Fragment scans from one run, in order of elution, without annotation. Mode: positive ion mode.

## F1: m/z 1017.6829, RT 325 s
tall (>25%): m/z 1017.683
medium (5-25%): m/z 104.107; 496.341; 854.477
short (<5%): m/z 86.094; 494.315; 497.333; 511.171; 518.317; 521.340; 522.349; 524.684; 536.368; 599.416; 625.430; 854.579; 899.540; 958.626; 1002.244; 1011.392; 1016.057

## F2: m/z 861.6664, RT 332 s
tall (>25%): m/z 184.072; 786.598; 787.601
medium (5-25%): m/z 520.504; 538.512; 785.582; 785.632; 803.588
short (<5%): m/z 104.103; 263.253; 388.288; 768.596; 789.274; 825.562; 843.594

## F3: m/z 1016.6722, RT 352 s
tall (>25%): m/z 1016.671
medium (5-25%): m/z 184.072; 349.254; 444.256; 496.339; 520.342; 521.338; 522.351
short (<5%): m/z 86.093; 104.102; 124.998; 497.342; 503.322; 544.313; 566.316; 567.309; 599.436; 625.440; 811.658; 815.514; 827.640; 976.126

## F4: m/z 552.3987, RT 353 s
tall (>25%): m/z 104.108; 184.074; 552.400
medium (5-25%): m/z 45.044; 76.075; 83.058; 105.109; 109.063; 125.000; 162.133; 165.089; 221.170; 278.242; 517.482; 534.394
short (<5%): m/z 46.066; 69.034; 77.077; 209.186; 494.314; 518.342; 534.848

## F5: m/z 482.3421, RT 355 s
tall (>25%): m/z 104.107; 184.074
medium (5-25%): m/z 341.307; 464.312
short (<5%): m/z 60.081; 86.096; 283.176

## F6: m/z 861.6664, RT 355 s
tall (>25%): m/z 184.073; 786.599
medium (5-25%): m/z 86.061; 292.127; 496.322; 502.504; 520.349; 520.503; 786.475; 787.603; 787.657; 787.822; 844.620; 861.656
short (<5%): m/z 337.270; 843.556

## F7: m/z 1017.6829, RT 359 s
tall (>25%): m/z 1017.684
medium (5-25%): m/z 104.106; 184.071; 496.343; 510.348; 522.352; 536.363
short (<5%): m/z 497.295; 497.345; 521.343; 536.407; 568.830; 599.442; 624.835; 625.458; 805.630; 1002.682

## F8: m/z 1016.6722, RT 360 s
tall (>25%): m/z 1016.675
medium (5-25%): m/z 86.095; 184.069; 496.339; 497.337; 520.344; 522.351
short (<5%): m/z 283.763; 521.331; 599.446; 600.451; 623.425; 624.402; 806.568; 806.646

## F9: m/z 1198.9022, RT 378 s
tall (>25%): m/z 1198.902
medium (5-25%): m/z 184.072; 496.338; 703.575; 750.541
short (<5%): m/z 160.976; 310.969; 495.306; 701.548; 726.544; 751.492; 806.646; 832.310; 1012.649

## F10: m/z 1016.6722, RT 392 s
tall (>25%): m/z 1016.671
medium (5-25%): m/z 496.333; 521.343; 705.241
short (<5%): m/z 184.071; 497.148; 497.346; 518.209; 518.317; 520.333; 521.467; 521.618; 521.941; 522.359; 542.310; 599.434; 623.443; 725.542; 771.531; 825.543; 828.481; 906.614

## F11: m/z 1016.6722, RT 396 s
tall (>25%): m/z 1016.673
medium (5-25%): m/z 496.343; 497.339; 520.338; 521.342; 522.352
short (<5%): m/z 479.338; 496.807; 497.117; 519.413; 599.451; 606.787; 625.449; 942.737

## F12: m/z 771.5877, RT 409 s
tall (>25%): m/z 184.073; 630.546
medium (5-25%): m/z 60.079; 204.184; 337.272; 393.130; 483.330; 511.810; 628.536; 629.534; 631.551; 753.631
short (<5%): m/z 110.061; 123.116; 124.997; 176.147; 333.301; 342.309; 439.156; 630.492; 631.499; 687.254

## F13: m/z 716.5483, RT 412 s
tall (>25%): m/z 184.073; 575.502
short (<5%): m/z 89.060; 576.499

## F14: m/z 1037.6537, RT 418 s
tall (>25%): m/z 1037.651
medium (5-25%): m/z 62.057; 86.095; 518.312; 519.325; 542.324; 552.253; 636.331; 725.540; 726.555; 824.661
short (<5%): m/z 510.347; 546.335

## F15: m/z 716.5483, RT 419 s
tall (>25%): m/z 184.074; 575.503
medium (5-25%): m/z 576.506
short (<5%): m/z 109.101; 698.557

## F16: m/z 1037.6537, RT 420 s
tall (>25%): m/z 104.107; 518.328; 542.314; 1037.652
medium (5-25%): m/z 459.239; 483.240; 496.342; 519.327; 546.362; 798.536; 839.680; 1020.282
short (<5%): m/z 478.316; 496.379

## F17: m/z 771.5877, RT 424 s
tall (>25%): m/z 184.074; 630.551
medium (5-25%): m/z 135.082; 628.525; 629.545; 631.559
short (<5%): m/z 230.198; 279.171; 630.369; 728.524

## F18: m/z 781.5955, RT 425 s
tall (>25%): m/z 184.073
medium (5-25%): m/z 86.097

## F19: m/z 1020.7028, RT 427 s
tall (>25%): m/z 1020.702
medium (5-25%): m/z 479.305; 497.344; 507.351; 524.366; 525.364; 525.383; 544.333; 581.427
short (<5%): m/z 105.109; 184.070; 185.076; 496.332; 506.332; 511.361; 518.326; 542.321; 570.333; 703.574; 751.550; 773.550; 1019.116

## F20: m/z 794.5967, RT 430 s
tall (>25%): m/z 184.074; 653.549; 794.600
medium (5-25%): m/z 185.076; 262.246
short (<5%): m/z 310.310; 387.291; 522.351; 528.295; 556.402; 569.525; 653.374; 667.494; 695.421

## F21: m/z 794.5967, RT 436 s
tall (>25%): m/z 184.073; 653.543; 794.606
medium (5-25%): m/z 93.067; 271.239; 293.213; 429.074; 497.337; 652.546; 654.550; 727.556; 735.478; 750.501; 777.619
short (<5%): m/z 186.081; 520.318; 668.812; 750.549

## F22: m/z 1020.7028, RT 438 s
tall (>25%): m/z 1020.702
medium (5-25%): m/z 496.343; 497.344; 518.310; 524.370; 525.374; 544.333
short (<5%): m/z 100.109; 524.416; 531.297; 542.321; 638.712; 702.549; 809.727

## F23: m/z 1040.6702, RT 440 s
tall (>25%): m/z 1040.672
medium (5-25%): m/z 105.110; 184.076; 497.359; 520.339
short (<5%): m/z 104.102; 485.254; 496.330; 496.365; 518.328; 521.343; 522.342; 542.317; 543.243; 544.327; 545.347; 562.328; 623.438; 726.564; 753.582; 797.470; 1004.519

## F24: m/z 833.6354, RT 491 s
tall (>25%): m/z 184.073; 833.644
medium (5-25%): m/z 86.095; 185.073; 475.192; 650.560; 774.567; 781.465; 816.631
short (<5%): m/z 492.467; 532.255; 676.432; 738.161; 815.317

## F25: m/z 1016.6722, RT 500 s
tall (>25%): m/z 1016.671
medium (5-25%): m/z 184.076; 496.339; 521.340; 535.292
short (<5%): m/z 318.019; 431.162; 487.849; 494.311; 503.328; 518.314; 520.295; 520.319; 524.378; 623.427; 630.629; 761.649; 825.556; 834.628; 958.584; 998.660; 999.638

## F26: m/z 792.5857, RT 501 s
tall (>25%): m/z 184.072; 792.577
medium (5-25%): m/z 45.045; 124.998; 184.190; 283.297; 361.294; 455.398; 542.320; 619.075; 658.969; 725.544; 726.549; 734.572; 750.459; 753.573; 757.610; 774.682; 776.320
short (<5%): m/z 518.185; 691.410; 756.544

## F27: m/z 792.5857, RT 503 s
tall (>25%): m/z 184.072; 792.590
medium (5-25%): m/z 99.117; 175.146; 428.424; 504.332; 542.322; 546.341; 651.530; 652.527; 710.895; 725.549; 734.571; 757.551; 774.482
short (<5%): m/z 598.160; 607.481; 712.459; 716.387; 724.549

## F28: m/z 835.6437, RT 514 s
tall (>25%): m/z 184.073
medium (5-25%): m/z 60.081; 121.099; 185.078; 356.064; 493.482; 776.588
short (<5%): m/z 95.086; 175.131; 652.599; 690.494; 719.382; 818.630

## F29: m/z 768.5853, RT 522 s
tall (>25%): m/z 184.073; 768.584
medium (5-25%): m/z 60.979; 124.999; 251.198; 341.305; 518.324; 522.350; 627.531; 724.321; 726.564; 748.021
short (<5%): m/z 459.232; 528.343; 539.368; 624.549; 697.566; 710.487; 716.456; 727.571; 750.478; 751.162

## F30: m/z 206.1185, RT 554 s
tall (>25%): m/z 206.117
medium (5-25%): m/z 69.034; 122.097; 132.008; 189.107
short (<5%): m/z 147.106; 148.070

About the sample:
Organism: Homo sapiens
Acquired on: 6545 Q-TOF LC/MS
This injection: dose: 10 uL injection
Study: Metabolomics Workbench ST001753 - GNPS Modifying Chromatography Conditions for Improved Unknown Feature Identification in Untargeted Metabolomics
